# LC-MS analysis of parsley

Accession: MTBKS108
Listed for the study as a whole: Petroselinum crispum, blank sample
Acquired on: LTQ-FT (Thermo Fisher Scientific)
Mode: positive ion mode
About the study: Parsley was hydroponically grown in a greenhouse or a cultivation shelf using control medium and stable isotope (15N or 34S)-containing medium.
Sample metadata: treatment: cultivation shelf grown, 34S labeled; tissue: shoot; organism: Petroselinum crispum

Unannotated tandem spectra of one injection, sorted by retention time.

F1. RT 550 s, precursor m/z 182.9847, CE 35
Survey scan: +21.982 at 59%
strong (>30%): 141.8531
weak (<5%): 104.9340 159.8003 165.0102

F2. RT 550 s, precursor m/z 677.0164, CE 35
strong (>30%): 351.1561 478.1917 497.3444 502.2887 621.3088 649.2839 658.9622
medium (5-30%): 331.2825 597.0282 630.7933

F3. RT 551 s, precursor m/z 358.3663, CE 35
strong (>30%): 106.0202 317.0672 341.3447 346.8214
medium (5-30%): 257.3085 269.0673 274.0143 280.2812 287.1125 295.0734 296.6966 299.2816 311.8226 313.3518 316.2960 331.1915 335.3209 336.9650 337.6995 341.9788
weak (<5%): 231.0453 325.0467

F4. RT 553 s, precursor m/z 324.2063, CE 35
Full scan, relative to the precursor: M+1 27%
strong (>30%): 268.1522
weak (<5%): 212.0318

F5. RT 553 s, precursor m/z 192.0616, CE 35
strong (>30%): 150.9910 156.1040 174.0344 179.8703
medium (5-30%): 118.9774 122.8789 135.1211 145.9412 147.0811 148.0723 149.0786 150.0688 161.8390 163.9796 169.0025 170.9346 176.9556
weak (<5%): 71.0524 95.9698 110.1334 117.9505 121.0684 127.0674 130.1580 132.0301 136.0742 152.0237 157.9572 165.2060 166.0189 173.0518 175.0072 178.9289

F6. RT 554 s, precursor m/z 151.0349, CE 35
strong (>30%): 109.9147
medium (5-30%): 127.8817

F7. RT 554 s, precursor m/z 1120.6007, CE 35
strong (>30%): 990.2170

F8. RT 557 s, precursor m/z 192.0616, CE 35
strong (>30%): 150.9726 156.1413 164.0203
medium (5-30%): 136.0803 145.9718 149.1255 171.0034 171.9322 173.9888 180.1985
weak (<5%): 107.1160 109.9977 118.9593 148.0411 150.1725 168.9798 175.9787 177.0040 180.9117

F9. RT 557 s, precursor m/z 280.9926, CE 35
strong (>30%): 239.8718
medium (5-30%): 235.1570 237.0921 263.1789 265.0586
weak (<5%): 179.1246 183.0610 204.9778 207.0925 209.0880 223.0200 223.7885 225.1102 249.0842 252.0160 259.8748 262.1172 263.8931 275.0377

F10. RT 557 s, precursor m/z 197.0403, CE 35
strong (>30%): 151.0179 156.0332 178.9769
medium (5-30%): 105.1011 135.0750 139.0424 153.0361 155.1521 168.9686 174.0034
weak (<5%): 66.9636 83.0713 106.9548 109.0884 122.8854 136.9859 141.0408 154.1982 161.0055 167.1369 170.8418 184.9399 185.7783

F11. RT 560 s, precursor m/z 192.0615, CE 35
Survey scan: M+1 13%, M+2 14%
strong (>30%): 151.0266 156.1152
medium (5-30%): 119.0461 144.8626 148.1361 164.0656 173.8202 176.9638 184.2022
weak (<5%): 69.0481 119.9415 120.8939 125.0128

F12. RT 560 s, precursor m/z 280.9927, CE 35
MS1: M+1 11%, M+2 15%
strong (>30%): 239.8043
medium (5-30%): 237.0807 260.3007 263.1395
weak (<5%): 159.1039 208.9846 211.1178 223.8868 235.1165 245.0185 251.1694 262.1912 265.1292 270.8036 273.2797

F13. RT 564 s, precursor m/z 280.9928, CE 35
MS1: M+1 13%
strong (>30%): 239.8101
medium (5-30%): 257.0524
weak (<5%): 223.9483 235.0226 237.0899 252.9810 257.8937 260.2128 263.2891 265.1556

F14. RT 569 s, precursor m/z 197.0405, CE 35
strong (>30%): 155.9874
medium (5-30%): 139.1622 151.0011 152.8509 154.9083 169.1022 173.9025 179.0673
weak (<5%): 84.0489 85.0276 109.1430 111.1306 123.1073 132.9891 134.9813 141.0801 154.2032 161.1152 169.9251 172.8276 186.0849 191.9155 194.2246

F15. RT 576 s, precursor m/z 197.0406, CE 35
strong (>30%): 150.9884 155.8973
medium (5-30%): 138.9389 152.9287 154.8603 169.0197 173.8401 178.8845 185.0490
weak (<5%): 84.9632 112.9159 119.0226 135.0711 149.0584 166.8065 175.0319 182.0529 184.1125 186.0048 194.2408

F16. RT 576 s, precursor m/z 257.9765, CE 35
strong (>30%): 198.8974 240.0161
medium (5-30%): 211.9957 213.0906 216.2043 216.8458 234.9138 239.3003
weak (<5%): 131.0913 172.8973 184.1059 185.0793 203.0800 210.8022 213.9382 215.0152 225.2087 228.9346 230.0595 234.0134

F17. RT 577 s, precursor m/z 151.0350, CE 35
strong (>30%): 109.9134
medium (5-30%): 127.8139

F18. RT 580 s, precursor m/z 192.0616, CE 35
strong (>30%): 163.9903 169.0249 180.0634 182.9866
medium (5-30%): 104.9395 105.9093 119.0659 136.1031 147.1596 148.0078 151.1052

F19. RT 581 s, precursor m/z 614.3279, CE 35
strong (>30%): 567.9437 585.3438
medium (5-30%): 568.8898 584.6188
weak (<5%): 214.8822 498.9443 500.0544 501.0109 516.8185 540.2358 556.9151 558.0967 559.1152 566.8904 569.9880 583.8660 586.2028 586.9314 588.0004 595.8318

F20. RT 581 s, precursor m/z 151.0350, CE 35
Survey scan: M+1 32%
strong (>30%): 109.9057
medium (5-30%): 127.8099

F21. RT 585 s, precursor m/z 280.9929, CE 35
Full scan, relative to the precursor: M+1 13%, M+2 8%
strong (>30%): 239.7893
medium (5-30%): 223.7408 235.0749 252.9421
weak (<5%): 193.1675 207.0631 211.0140 220.9129 237.1497 238.0287 241.2072 256.9227 257.8378 263.0720 265.0917 269.2552 270.9710 271.8736

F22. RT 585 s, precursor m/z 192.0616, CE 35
strong (>30%): 147.9319 150.9273 164.0880 171.5820
medium (5-30%): 104.6963 165.6087

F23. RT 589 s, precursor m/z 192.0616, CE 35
strong (>30%): 148.0668 151.0407 169.1376 171.1398 173.9945 180.2090
medium (5-30%): 81.8761 163.9548 171.9389

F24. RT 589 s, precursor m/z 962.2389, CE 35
strong (>30%): 640.9590 642.2656 848.8648
medium (5-30%): 411.0477 464.1141 526.1306 527.0748 558.1171 630.1592 640.0053 643.0753 645.1028 658.4517 674.1187 702.8735 768.6984 805.4266 832.5609 847.0102 885.2102 887.9926 891.9714 900.4865 938.4711 946.4163
weak (<5%): 589.0941 804.0430 874.7815

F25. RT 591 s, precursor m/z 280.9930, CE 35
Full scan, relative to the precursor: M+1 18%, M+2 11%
strong (>30%): 239.8766
medium (5-30%): 256.7480
weak (<5%): 183.0021 223.9969 235.0809 237.0762 241.9329 252.9949 258.2383 262.9725 265.1835 267.0818 271.0696

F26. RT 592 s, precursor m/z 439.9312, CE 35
strong (>30%): 325.0182 325.9977 327.0487
medium (5-30%): 199.0237 240.0440 309.0082 310.1068 310.9985 342.8426 343.9180 344.9286 356.9910 365.1005 366.2132 384.2286 393.0963 393.8766 396.1277 398.3308 399.1649 411.0003 412.1527 412.8890 427.1065 427.9958 431.2275
weak (<5%): 224.1600 328.0528 330.0102 340.1050 366.8705 372.7957 384.9028 426.2313 430.4530 433.0438

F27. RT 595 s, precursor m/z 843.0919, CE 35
strong (>30%): 459.0649 642.9124 657.0452 680.0507 726.1534 728.0012 728.9150 730.0195 746.5986 747.6473 754.6788 784.4654 827.3785
medium (5-30%): 427.9836 461.0568 524.7265 527.0076 559.6584 572.7819 639.0387 640.1949 654.9005 656.1328 672.0259 698.4064 730.8493 731.6179 734.3417 769.3711 770.9019 785.8500 787.4140 790.0684 801.0164 820.9045 828.5281

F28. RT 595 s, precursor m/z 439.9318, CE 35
strong (>30%): 324.9971 325.9744 327.0276 342.9399 393.2021
medium (5-30%): 310.0598 311.0045 323.2371 328.0667 339.0030 343.9329 344.8527 365.0851 366.9433 380.2152 384.2077 393.9820 395.1802 395.9998 396.9348 398.9778 402.9337 411.1889 412.1038 421.2804 422.2891 425.6648 427.3490
weak (<5%): 199.1891 215.0946 241.7307 269.0143 353.0518 357.0542 428.2922 430.0691

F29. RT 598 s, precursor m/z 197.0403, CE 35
strong (>30%): 150.9722 156.0096
medium (5-30%): 84.9357 152.9049 155.0155 169.0571 173.9782 178.9845
weak (<5%): 134.8891 138.0423 139.1603 141.0965 154.1722 170.9858 177.1035 181.0724 192.0216

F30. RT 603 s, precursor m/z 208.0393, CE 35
strong (>30%): 139.1421 152.0323 166.9323 180.1547 184.9851 187.1682
medium (5-30%): 92.8933 153.9877 163.7962 192.1889 196.8860 205.1422

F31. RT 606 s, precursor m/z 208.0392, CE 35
strong (>30%): 137.9490 167.0171 180.1299 198.7671
medium (5-30%): 136.8710 139.0181 163.9472 165.1908 165.9775 181.9948 182.8050 184.7899 186.9726 190.0695 191.8840 193.0821 204.1728
weak (<5%): 95.9457 184.1351

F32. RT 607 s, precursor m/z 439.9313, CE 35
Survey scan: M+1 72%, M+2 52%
strong (>30%): 398.8955
medium (5-30%): 416.1478
weak (<5%): 199.0467 325.1180 325.9508 326.9598 380.9706 391.1983 393.2229 394.0491 412.0591 413.4405 415.1422 421.8040 427.1366 427.8897

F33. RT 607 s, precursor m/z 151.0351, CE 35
strong (>30%): 109.9078
medium (5-30%): 127.8661

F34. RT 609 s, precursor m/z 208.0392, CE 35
strong (>30%): 167.0185 195.8375
medium (5-30%): 121.0977 138.0988 145.9737 148.1702 151.1423 152.1852 161.9821 166.0370 185.0005 187.2080 190.1992 198.8867
weak (<5%): 89.0427 93.0365 123.1305 127.1253 147.0944 170.8342 175.1184 181.9009 187.9281 192.1016 193.1012

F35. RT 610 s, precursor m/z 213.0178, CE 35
strong (>30%): 166.9461 171.9717 195.0008
medium (5-30%): 88.0578 127.0335 156.9314 168.9585 169.8898 171.1688 183.0919 185.1965 185.8424 189.8453
weak (<5%): 83.0404 109.1068 111.1110 138.8907 140.0041 143.1169 148.8970 151.0384 154.0251 155.0701 173.0195 177.0208 186.8566 188.0854 198.9855

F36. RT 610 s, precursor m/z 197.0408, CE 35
strong (>30%): 150.9049 155.9469 178.9079
medium (5-30%): 84.8698 104.9679 135.0165 139.0356 140.9418 152.8141 154.0030 155.0031 168.9785 174.0517 185.2084
weak (<5%): 57.0137 80.9114 91.0196 95.0543 98.9230 110.0200 110.9838 114.1485 119.0169 120.9881 122.8923 124.9661 126.0617 128.9731 133.0168 139.9976 168.1166 170.1751 176.1206 178.0126 181.1136 182.0566

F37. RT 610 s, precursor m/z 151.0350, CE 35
strong (>30%): 109.9120
medium (5-30%): 127.8827

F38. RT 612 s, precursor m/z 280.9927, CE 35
strong (>30%): 239.9046
medium (5-30%): 239.2786 263.0289
weak (<5%): 130.9341 170.9460 207.1185 217.2313 225.2493 234.2598 234.9683 237.0173 241.9929 253.3185 257.0152 257.9471 265.1337 278.2202

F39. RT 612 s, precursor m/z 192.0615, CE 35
strong (>30%): 149.8897 150.9971 171.1914
medium (5-30%): 135.9681 148.0569 156.1284 163.9505 173.9224 176.8153 179.9653
weak (<5%): 108.0556 121.0126 122.1437 163.1300 171.8815 175.8519 177.9868

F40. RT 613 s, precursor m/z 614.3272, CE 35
strong (>30%): 567.8902 568.7888 586.0811 600.8024
medium (5-30%): 214.8548 346.9822 385.1703 458.9329 500.1714 501.0231 523.9329 538.4902 570.2606 583.5412 585.0770 586.8979 601.7397 602.9421 604.8943 610.3107
weak (<5%): 447.8710 460.9753 485.2782 499.1520 504.1896 541.0272 605.9643
